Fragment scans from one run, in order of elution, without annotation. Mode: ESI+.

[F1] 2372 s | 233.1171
strong (>30%): 233.1190 56.9840
medium (5-30%): 177.0460 107.0460 215.1660 135.0050 173.1221 121.0560 59.0250 69.0290 191.1960 81.0150 95.0371 175.0001 190.8431 187.1410 145.0810 163.1020 131.0591 205.1490 217.1070 104.9181 54.9230 158.9520 78.9390 93.0610 83.0971 149.0750 119.0620 74.0130
weak (<5%): 133.0440 177.9801 161.9280 176.0441 157.1921 178.9810

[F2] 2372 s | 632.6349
strong (>30%): 264.2531
medium (5-30%): 424.8481 282.3510 382.8460 550.9951 508.8720 252.2121 523.8670 614.6270 397.9131 481.9170 354.8921
weak (<5%): 467.0410 582.9581 398.8661 439.1041 264.7140 509.2580 467.7761 481.5551 512.9271 382.3420 283.2280 425.4990 440.8091 400.8000 383.8401 368.2281 265.2141 313.1841 279.0131 520.4840

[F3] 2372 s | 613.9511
strong (>30%): 465.8420 353.7000 381.6600 396.7310 382.0240 423.6860 507.8500 424.0680 522.9171
medium (5-30%): 549.9031 438.8640 480.7411 354.7130 380.7880 397.6960 382.4021 507.4450 424.9920 398.1041 550.3931 438.4760 357.0800 358.0641 143.1031 314.1181 467.0790 481.9070 508.7210 481.1450 466.3281 397.3460 508.1850 422.5160 439.8210 368.7621 383.4241

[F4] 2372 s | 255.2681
strong (>30%): 56.9961 199.1130 83.0090 68.9020 81.0160 97.1201 135.1300 142.0250 111.1150 71.0391
medium (5-30%): 109.0520 173.0640 237.1770 95.0460 125.0750 137.0460 114.0841 99.0400 157.0241 85.0800 149.1261 195.1230 213.1020 121.1641 139.0341 123.1390 107.0801 180.9800 143.1090 153.0120 219.1130 146.9571 67.0350 170.9030 92.9830 159.0180

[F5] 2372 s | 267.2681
strong (>30%): 57.0070
medium (5-30%): 97.0281 95.0431 109.0201 68.9780 249.0930 123.0881 149.1470 137.0840 98.9781 83.0650 151.0570 119.1380 71.0681 225.1240 101.1390 211.2421 81.0690 85.0960 121.1001 207.0330 163.0790 54.9491 146.9850 133.0370 111.1100 164.9450 125.0801 107.1440 153.0800 105.0001 135.1091 208.9540 197.1260 231.2091 179.0950

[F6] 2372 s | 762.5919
strong (>30%): 184.0941
medium (5-30%): 185.0710 185.9860

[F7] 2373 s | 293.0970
strong (>30%): 123.0250 101.0340
medium (5-30%): 148.9711 58.9361 56.9650 197.1380 233.1111 121.1460 163.0140 193.2310 177.0211 257.2270 83.0380 69.0010 95.1241 81.0870
weak (<5%): 209.1170 85.0250 165.1041 138.8621 205.2030 131.1300 181.0920 70.9781 159.1011 231.2331 152.9240 161.0551 151.0510 101.9771 98.9410 178.9411 227.0071 229.2060 177.9490 97.0411

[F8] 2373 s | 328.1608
strong (>30%): 239.0770 221.0181 225.0420
medium (5-30%): 99.0070 56.9231 72.9950
weak (<5%): 85.0780 238.1501 310.1591 71.0321 74.0880 234.1940 89.0640 227.0251 233.8230 267.9781 91.0510 109.1220 233.1271 69.0340 102.0560 81.0300 154.0121 95.0041 243.9400 195.0841 127.0570 61.9550 88.0610 197.2000 251.1990 311.3081 114.0691 251.7630 153.1451 242.9030

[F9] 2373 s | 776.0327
strong (>30%): 513.9371 545.8890 719.0731 471.7621 581.8391 429.7730 544.8041 387.6990 470.8420 513.0300
medium (5-30%): 608.9771 566.9111 386.7550 580.8480 556.0281 428.6820 444.7810 517.8820 482.8581 402.8380 485.9200 516.9100 582.2531 568.0820 595.0920 358.7660 497.8201 443.7530 567.7271 717.8950 486.9180 555.0150 529.0350 485.0821 517.5220 386.3800

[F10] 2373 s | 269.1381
strong (>30%): 99.0770 100.0140 57.0310
medium (5-30%): 54.9751 70.9820 158.0240 95.0960 82.9960 69.0470 154.0930 228.0381 143.1240 184.8831 172.1201 81.0680 84.9920 111.1250 55.9860 98.0641
weak (<5%): 127.9740 82.0540 153.0040 149.0350 113.1500 57.9961 252.9050 150.0641 139.8430 242.0931 120.9590 109.0091 58.9550 88.0640 106.9750 134.9390 45.9010

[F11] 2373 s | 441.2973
strong (>30%): 99.0191 352.0861
medium (5-30%): 159.0780 381.3000 315.0560
weak (<5%): 181.0531 135.1340 127.0900 153.0550 385.2880

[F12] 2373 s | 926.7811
strong (>30%): 102.0720
medium (5-30%): 370.8660 153.0261 278.2751 655.7220 736.0311 292.7040 751.6810 547.5411 95.0170 264.1630 527.2100 541.2380 571.5780 826.4020 801.6900 267.7160 357.0190 628.2980 510.0331 773.3610 739.0931 119.0110 149.0760
weak (<5%): 574.4570 361.9810 524.8490 854.8800 781.8090 586.5121 618.8630 598.6240 511.8850 865.8090 631.4640 306.2350

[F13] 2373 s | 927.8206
strong (>30%): 927.8190 74.9951
medium (5-30%): 100.0780 754.8281 672.2770 636.9020 300.3260 621.5941 573.5270 595.4500 237.0881 862.2421 845.6901 685.6570 749.8360 326.9740 643.4750 119.9910 261.1631 297.8730
weak (<5%): 354.7531 684.6730 868.1720 288.2830 299.2981 802.7400 646.3250 330.9590 522.9731 618.7290 104.0110 909.5290 371.6650 511.5930 579.4440 456.8220

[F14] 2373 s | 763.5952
strong (>30%): 184.0271 185.0640 763.5850
medium (5-30%): 186.0260
weak (<5%): 100.1121 639.7571 579.8470 745.7760 745.1541 746.2290 339.1710 87.1230 619.9811 376.9720

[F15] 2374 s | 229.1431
strong (>30%): 100.1040
medium (5-30%): 68.8960 88.0000 114.0460 54.9921 108.0840 56.9740 115.0551 94.9850 83.0390 150.9840 101.0460 96.9820 123.1100 183.0731 146.9590 72.9921 105.0140
weak (<5%): 142.0530 70.9981 155.0820 158.9971 109.0950 67.0480 110.9950 187.1740 210.9970 89.0120 201.0071 135.1130 95.9250 119.1190

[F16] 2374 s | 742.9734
strong (>30%): 184.0700 537.9800 510.7260 742.9660 619.8881 453.7310 411.8630 426.7050 495.9080
medium (5-30%): 577.8860 383.6940 468.5511 468.9991 454.1130 482.8291 700.8931 494.8151 619.1750 527.1170 467.7910 618.7910 619.5150 399.8461 537.4481 576.8170 560.6791 522.6950 592.9510 398.8481 384.0890 384.7510 425.9590 525.1830 511.1080 496.4890 629.4340

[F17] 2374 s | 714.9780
strong (>30%): 509.9221 425.8730 383.7810 467.8550 577.8931 604.9770 440.7630 542.0461 513.7430 355.8570 398.7610
medium (5-30%): 482.8930 424.8350 562.8701 563.8190 509.0621 515.0101 590.8810 121.0660 399.1860 397.7561 370.8061 494.6951 466.7301 471.8070 510.2650 551.0360 563.3470 467.4710 526.0010 578.3491 384.2860 514.1050 548.8990 467.1000 441.8170

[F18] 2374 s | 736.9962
strong (>30%): 658.8170 619.8350 510.8960 659.3251 427.0060 468.9670 553.0030 542.9750 525.8651 384.9400 453.7980 454.9611 469.7161 426.6830
medium (5-30%): 468.5490 442.2941 538.1840 537.8541 483.8920 553.7650 496.2440 472.7201 399.6690 625.5920 513.7341 528.7240 400.8580 522.6151 526.3931 544.7581 514.7910 510.4170 626.8900 319.2790 397.8160 557.7730

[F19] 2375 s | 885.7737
strong (>30%): 774.8790 563.6470 137.1691 396.2000 80.9500 557.6230 202.9800 409.4180 531.9070 523.2760 851.7070 537.4680 83.0890 521.3490 252.2620 242.3061 142.8960 700.5430 104.0040 513.4210 587.3510 95.1040 603.5281
medium (5-30%): 570.5641 850.8150 601.1430 146.9621 848.3140 327.2500 742.6480 150.0341 97.1340 263.1900 198.1760 856.7210 621.5580

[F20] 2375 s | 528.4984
strong (>30%): 184.0500 104.0800
medium (5-30%): 511.4580 86.0270
weak (<5%): 346.2720 103.0920 258.2680

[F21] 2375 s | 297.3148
strong (>30%): 227.1151 56.9141 225.1310 73.0600 54.9631
medium (5-30%): 91.0150 80.9660 283.0260 83.1070 69.0680 281.0870 95.0501 229.0231 97.0530 226.1440 93.0440 133.0961 139.1750 85.0220 135.0480 70.9850 279.1060 75.0930 109.1020 199.1660 149.0800 264.9540 121.1520 237.2051 99.1040 181.0970 67.0270 43.0040 143.1560 58.9580
weak (<5%): 125.0620

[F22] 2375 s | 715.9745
strong (>30%): 426.8120 510.9000 468.9550 578.9290 606.0070 542.8361 483.8711 514.9191 384.9211 356.9010 441.8581
medium (5-30%): 399.7980 591.9050 564.8651 563.9811 400.7320 521.9250 495.8640 425.8080 536.8591 526.9060 551.8391 467.7680 383.7680 509.9120 398.8690 549.9210 515.6840 541.9130 382.7731 511.8110
weak (<5%): 472.9970 552.4070 516.0140 543.2961 440.7350

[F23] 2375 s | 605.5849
strong (>30%): 299.2520 346.4130 570.5681
medium (5-30%): 570.9271 80.9770 83.0721 264.3140 109.0780 95.0720 300.0121 265.1861 71.0420 135.0370 69.0081 67.0080 111.0480 123.0950 84.9760
weak (<5%): 121.1450 149.1960 373.2140 283.0531 457.8661 252.1360 326.0000 237.1420 535.2950 454.8590 459.0161 550.6570 444.8320 225.0990 376.7370 543.3160 514.9890 402.8971

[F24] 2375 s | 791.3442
strong (>30%): 184.1180 315.3871
medium (5-30%): 493.4500 577.6100 314.3800 775.3600 519.4711 549.5030 547.5231 521.5070 551.3931 575.5430 237.1911 733.6431 495.4280 313.3040
weak (<5%): 519.9941 651.5261 124.9990 121.0440 495.8040 609.5400 494.9891 70.9750 97.0500 80.9720 264.2740 491.1780 82.9980 314.9220 239.1670

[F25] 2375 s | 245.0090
strong (>30%): 83.0460 161.0220 99.0570 144.9510 55.0401 162.8961 56.9160 227.0810 189.1680 203.1330 118.9681 175.0710 121.1151
medium (5-30%): 80.9580 107.0360 135.0460 55.9600 143.0481 216.8990 109.0750 149.1851 84.0060 94.8790 125.0391 111.1381 129.1420 93.1210 66.9520 147.0740 185.0891 85.9640 114.0501 133.1720 217.2140 72.9140 86.9850

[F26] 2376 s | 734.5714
strong (>30%): 184.0780
medium (5-30%): 184.9370
weak (<5%): 717.5730 528.2880

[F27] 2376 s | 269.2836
strong (>30%): 99.0591
medium (5-30%): 56.9971 83.0220 69.0070 81.0020
weak (<5%): 109.1070 95.0750 97.1130 251.2070 195.0580 123.1080 111.1220 213.1130

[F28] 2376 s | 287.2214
strong (>30%): 99.0630 269.2340 69.0150
medium (5-30%): 70.9720 123.1140 109.0680 83.0580 54.9940 72.9530 161.0981 203.0740 142.9660 81.0490 227.1210 121.0650 62.9110 133.0791 163.0880 240.9270 118.9980 156.9031 57.0021 245.0370 185.2301 175.0880 217.1900 161.9520 116.9941 124.9490 85.0750 151.0481 149.1700 58.9340 113.0530 93.0650 211.1111

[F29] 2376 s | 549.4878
strong (>30%): 95.1040 109.1060 81.0751 83.0680 71.1040 239.1680 97.0330 69.0110 237.2410 121.1371 123.1020 84.9970
medium (5-30%): 67.0080 111.0480 135.1660 137.0290 149.0790 93.0370 265.3300 211.0861 106.9880 125.1580 531.4070 313.2670 153.0521 151.0741 295.3150 164.9751
weak (<5%): 138.9630 335.3200 209.1000 219.2640

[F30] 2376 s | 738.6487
strong (>30%): 184.1371
medium (5-30%): 185.0820 86.0520
weak (<5%): 124.9420 721.3330 616.6821

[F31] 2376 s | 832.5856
strong (>30%): 649.6130 184.1250 773.5340
medium (5-30%): 561.5440 146.9380 86.1140 533.4630 547.4171 355.1310 535.5320 589.4700 299.0231 627.4450 573.4970 95.0990 341.3500 109.0630
weak (<5%): 224.9100 97.0320 533.9000 137.0570 601.7100 125.0070 237.2660 628.3331 284.9290 489.2530 359.0120 221.1711 148.9470 577.4720 415.1970 575.8280 590.0660 548.5020 295.1011

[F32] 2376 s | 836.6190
strong (>30%): 184.0381
medium (5-30%): 654.6121 778.6981 185.0050 86.0391
weak (<5%): 146.9300

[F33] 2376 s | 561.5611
strong (>30%): 237.1960 83.0630 219.2380 69.0201 97.0971 81.0430 95.0830 121.0660 85.1200 149.0330 135.1390 108.9980 167.0331 137.0011 543.4750 123.1360
medium (5-30%): 125.0501 209.1980 247.1120 106.9591 477.8300 153.0491 171.1290 306.9790 255.2280 162.9801 139.1051 265.0651 177.1861 181.0010 115.0620 470.6780 179.0180 233.2020 353.6680 519.7650

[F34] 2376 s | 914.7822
strong (>30%): 603.5441
medium (5-30%): 81.0691 183.9740
weak (<5%): 95.0350 601.5650 146.9940 654.2941 179.2280 438.7350 121.0990 809.7621 577.6561 719.4860 624.4410 673.6821 615.5001 265.7380 164.9640 265.2890 135.0590 613.5830

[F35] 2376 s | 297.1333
strong (>30%): 227.0720 54.9341 225.0661 283.0590
medium (5-30%): 91.0000 56.9550 81.0350 69.0130 73.0791 228.9400 97.1131 71.0461 226.1741 281.0970 83.0431 95.0960 111.0960 93.0480 85.0240 181.1091 134.9991 279.3100 149.1081 132.9550 125.0881 66.9460 227.9760 74.9211
weak (<5%): 198.9380 209.0181 79.0160 109.0231 212.9501 165.1820 199.2410 162.8940

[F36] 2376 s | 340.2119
strong (>30%): 56.9380 210.2010 249.1280 213.1570 227.1830 182.0850 83.0400 277.2801 276.8151 147.0570 193.0320 165.0021 123.0541 326.3170 221.0730
medium (5-30%): 238.0180 68.9360 267.1250 71.0760 284.3100 100.9911 127.9161 133.0630 81.0660 121.0551 73.0620 54.9310 283.2021 230.9420 150.9740 175.1341 208.9850 112.0980 127.0441 155.0720 199.0060

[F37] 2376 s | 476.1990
strong (>30%): 142.1190 240.1010 372.0440 301.9550 223.2031 298.2050 227.1191 221.9270 461.3510 221.0151 148.9671 167.0400 240.8850 297.8621
medium (5-30%): 370.0970 225.1120 300.9770 296.0000 300.1411 88.0630 123.1341 169.1291 80.9780 125.1021 225.9340 298.6861 238.9480 371.4021 297.0460 150.9351 91.0601 372.3970 85.0090 284.7431 228.1141 297.3660

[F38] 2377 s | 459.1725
strong (>30%): 158.9930 226.0090 383.3590 225.1501 149.0620 300.0020 239.0441 166.9630
medium (5-30%): 239.9200 149.9700 220.9801 299.1620 72.9780 298.7780 296.0010 221.9720 168.1330 119.0330 370.1590 56.9301 216.1171 167.8320 123.1320 102.1321 281.8711 313.2180 382.2500 418.1221 224.8120 294.8940 226.8891 282.2570 116.9890 202.0190 73.9740 425.1910

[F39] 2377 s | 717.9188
strong (>30%): 512.8900 581.0170 607.9640 428.8160 386.6840 470.8290 184.0050 523.8450 485.8250
medium (5-30%): 593.9740 427.7050 442.8130 443.8591 566.9191 357.7780 401.7920 398.8501 402.6951 516.8380 537.8730 565.7930 538.7990 400.8270 544.7360 483.7870 358.8531 512.0000 495.8540 496.7761 564.9561 498.7251 524.5980 387.1320 509.9651 385.8220 471.3391

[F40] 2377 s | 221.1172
strong (>30%): 73.0260 91.0721 92.0340 73.9530
medium (5-30%): 165.9390 162.0040 138.0380 180.0940 86.9820 194.0690 95.0351 95.9661 56.9990 87.9950 165.0320 122.0640 204.0051
weak (<5%): 160.9980 137.0650 109.1481 178.1290 75.1050 93.0540 205.2151 133.9531 144.0890 93.9840 142.9411 148.9540 110.9480 164.1160 207.0420 152.0930 208.0060 106.0540 99.0211

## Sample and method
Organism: Homo sapiens
Instrument: Orbitrap Eclipse
Material: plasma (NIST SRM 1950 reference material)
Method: MS/MS in quadrupole linear ion trap
Study: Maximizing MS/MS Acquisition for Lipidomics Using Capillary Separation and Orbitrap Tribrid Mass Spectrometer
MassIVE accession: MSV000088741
